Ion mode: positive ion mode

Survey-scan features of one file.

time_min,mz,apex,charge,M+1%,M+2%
3.48,724.133,3.3e3,-,-,-
3.48,469.432,3.0e3,-,-,-
3.48,986.815,2.9e3,-,-,-
3.48,835.460,2.9e3,-,-,-
3.49,304.247,1.0e4,1,16,-
3.49,835.307,5.6e3,-,-,-
3.49,881.421,4.6e3,-,-,-
3.49,734.520,4.3e3,3,72,-
3.49,881.626,3.8e3,-,-,-
3.49,808.998,3.7e3,-,-,-
3.49,881.023,4.2e3,1,32,-
3.49,734.355,3.8e3,3,106,-
3.49,808.799,3.6e3,-,-,-
3.49,359.110,3.4e3,-,-,-
3.49,809.199,3.0e3,-,-,-
3.50,262.073,1.0e4,1,11,-
3.50,274.965,2.9e3,-,-,-
3.50,306.039,2.7e3,-,-,-
3.50,331.209,8.7e3,-,-,-
3.51,98.985,4.5e3,-,-,-
3.51,183.077,3.5e3,-,-,-
3.51,282.903,3.3e3,-,-,-
3.52,316.055,1.3e4,-,-,-
3.52,318.878,1.1e4,-,-,-
3.52,194.156,8.2e3,-,-,-
3.52,101.951,7.6e3,-,-,-
3.52,280.098,6.9e3,-,-,-
3.52,185.022,6.8e3,-,-,-
3.52,177.955,2.7e3,-,-,-
3.53,599.381,2.7e3,-,-,-
3.54,882.892,9.6e3,2,83,-
3.55,601.580,5.3e3,3,94,-
3.55,679.356,3.3e3,2,65,-
3.55,712.049,7.7e3,3,125,-
3.55,835.077,2.8e3,-,-,-
3.56,219.214,1.3e4,-,-,-
3.56,678.572,8.8e3,-,-,-
3.56,678.772,8.6e3,-,-,-
3.56,847.963,8.1e3,2,62,-
3.56,648.764,7.8e3,2,66,-
3.56,678.974,5.3e3,-,-,-
3.56,678.372,4.9e3,-,-,-
3.56,847.711,4.7e3,2,151,-
3.56,854.014,4.0e3,-,-,-
3.56,629.794,3.7e3,2,62,-
3.56,853.611,3.6e3,-,-,-
3.56,854.212,3.0e3,-,-,-
3.56,679.176,2.9e3,-,-,-
3.57,976.730,5.0e3,-,-,-
3.57,853.811,4.6e3,-,-,-
3.57,976.478,3.9e3,2,100,-
3.57,977.231,2.7e3,-,-,-
3.57,779.403,1.1e4,3,103,-
3.57,608.308,3.4e3,3,87,-
3.57,594.541,3.4e3,-,-,-
3.58,236.999,3.3e3,-,-,-
3.58,209.200,2.7e3,-,-,-
3.59,257.975,6.1e3,-,-,-
3.59,256.951,2.8e3,-,-,-
3.60,665.420,3.0e3,2,64,-
3.60,706.870,1.3e4,2,70,-
3.60,714.856,1.2e4,2,78,-
3.60,476.908,1.1e4,3,84,-
3.60,725.847,4.1e3,2,85,-
3.60,733.830,3.7e3,2,87,-
3.60,282.907,3.5e3,-,-,-
3.60,782.558,2.7e3,-,-,-
3.61,613.341,8.9e3,2,64,-
3.61,825.446,7.6e3,1,39,-
3.61,236.168,5.6e3,-,-,-
3.61,998.499,2.8e3,-,-,-
3.62,217.101,5.9e3,-,-,-
3.62,687.431,2.9e3,-,-,-
3.62,149.059,1.7e4,1,10,-
3.62,199.129,5.1e3,-,-,-
3.62,295.049,5.1e3,-,-,-
3.62,703.576,3.8e3,-,-,-
3.63,646.576,2.0e4,2,42,-
3.63,646.324,1.3e4,2,114,-
3.63,380.175,3.0e3,-,-,-
3.63,402.158,2.9e3,-,-,-
3.64,233.202,1.3e4,-,-,-
3.64,861.427,6.3e3,3,137,-
3.64,656.060,3.3e3,-,-,-
3.64,709.448,2.8e3,-,-,-
3.64,256.954,2.7e3,-,-,-
3.64,736.151,5.6e3,2,123,-
3.65,736.398,9.2e3,2,47,-
3.65,784.589,3.4e3,-,-,-
3.65,768.422,3.4e3,3,80,-
3.65,788.935,5.7e3,2,59,-
3.65,234.203,3.7e3,-,-,-
3.65,921.904,3.7e3,-,-,-
3.65,788.681,3.5e3,2,141,-
3.65,922.106,2.9e3,-,-,-
3.65,746.147,2.8e3,-,-,-
3.66,331.203,4.8e3,-,-,-
3.66,921.702,3.4e3,-,-,-
3.67,282.907,3.4e3,-,-,-
3.68,885.079,6.0e3,-,-,-
3.68,256.951,2.7e3,-,-,-
3.68,884.681,1.2e4,-,-,-
3.68,737.402,1.1e4,-,-,-
3.68,884.880,9.5e3,-,-,-
3.68,884.482,8.8e3,1,21,-
3.68,737.235,8.2e3,3,109,-
3.68,737.739,6.0e3,-,-,-
3.68,884.277,3.6e3,-,-,-
3.68,711.398,3.5e3,2,90,-
3.68,885.278,3.3e3,-,-,-
3.69,737.065,4.6e3,-,-,-
3.69,257.979,5.6e3,-,-,-
3.71,255.942,1.6e4,-,-,-
3.71,784.580,3.7e3,1,57,-
3.73,814.835,3.2e3,-,-,-
3.73,857.465,3.1e3,3,147,-
3.73,814.641,2.7e3,-,-,-
3.75,337.226,9.5e3,1,22,-
3.76,771.882,3.0e3,-,-,-
3.76,837.253,5.0e3,-,-,-
3.76,837.651,4.3e3,-,-,-
3.76,837.863,3.3e3,-,-,-
3.77,239.966,9.3e3,-,-,-
3.77,853.659,5.9e3,-,-,-
3.77,837.454,5.1e3,-,-,-
3.77,264.121,5.1e3,-,-,-
3.77,921.682,4.6e3,-,-,-
3.77,768.235,3.9e3,3,79,-
3.77,913.895,1.8e4,1,21,-
3.77,761.748,1.8e4,3,110,-
3.77,914.497,1.5e4,-,-,-
3.77,914.696,8.6e3,-,-,-
3.77,913.696,7.4e3,-,-,-
3.77,853.459,6.9e3,-,-,-
3.77,853.259,5.5e3,-,-,-
3.77,773.416,5.0e3,-,-,-
3.77,773.164,4.9e3,2,66,-
3.77,892.991,4.3e3,2,66,-
3.77,853.864,4.2e3,-,-,-
3.77,893.245,4.0e3,2,69,-
3.77,910.916,3.9e3,2,69,-
3.77,711.389,3.3e3,-,-,-
3.77,783.571,3.0e3,-,-,-
3.77,772.917,3.0e3,-,-,-
3.77,921.486,2.9e3,-,-,-
3.78,914.292,2.1e4,-,-,-
3.78,761.582,1.0e4,3,223,-
3.78,257.979,5.3e3,-,-,-
3.78,768.069,3.6e3,3,126,-
3.78,922.084,3.1e3,-,-,-
3.78,921.476,2.8e3,-,-,-
3.79,929.163,3.5e3,3,161,-
3.79,385.147,1.7e4,1,15,-
3.79,893.492,3.4e3,-,-,-
3.79,401.114,2.8e3,-,-,-
3.80,255.945,1.6e4,-,-,-
3.80,257.975,5.8e3,-,-,-
3.80,282.903,3.5e3,-,-,-
3.80,827.849,3.7e3,-,-,-
3.80,827.649,3.0e3,-,-,-
3.82,398.760,4.4e3,-,-,-
3.83,676.798,7.4e3,2,65,-
3.83,844.253,6.7e3,-,-,-
3.83,844.052,5.2e3,-,-,-
3.83,657.824,5.2e3,2,66,-
3.83,871.970,5.2e3,2,71,-
3.83,844.454,5.1e3,-,-,-
3.83,204.174,3.7e3,-,-,-
3.83,871.724,2.8e3,-,-,-
3.83,871.980,4.9e3,2,75,-
3.83,315.177,3.8e3,-,-,-
3.84,758.568,1.5e4,1,41,-
3.84,807.641,4.0e3,-,-,-
3.84,282.907,3.6e3,-,-,-
3.85,806.564,3.0e3,-,-,-
3.85,361.200,2.8e3,-,-,-
3.86,784.583,6.9e3,-,-,-
3.86,867.067,4.7e3,-,-,-
3.86,866.471,3.6e3,-,-,-
3.86,867.266,2.8e3,-,-,-
3.86,866.866,5.2e3,-,-,-
3.86,866.668,4.9e3,-,-,-
3.87,255.942,1.5e4,-,-,-
3.87,781.551,3.6e3,-,-,-
3.89,714.718,6.7e3,3,102,-
3.89,916.987,2.9e3,-,-,-
3.90,808.097,4.2e3,-,-,-
3.90,786.599,7.6e3,-,-,-
3.90,782.565,7.2e3,1,66,-
3.90,969.314,4.3e3,-,-,-
3.90,807.934,4.0e3,-,-,-
3.90,969.730,3.2e3,-,-,-
3.90,969.120,3.0e3,-,-,-
3.90,808.266,2.7e3,-,-,-
3.91,780.552,5.8e3,-,-,-
3.91,969.521,4.1e3,-,-,-
3.91,808.583,3.4e3,-,-,-
3.91,807.776,3.0e3,-,-,-
3.93,810.604,3.3e3,-,-,-
3.94,760.583,1.4e4,-,-,-
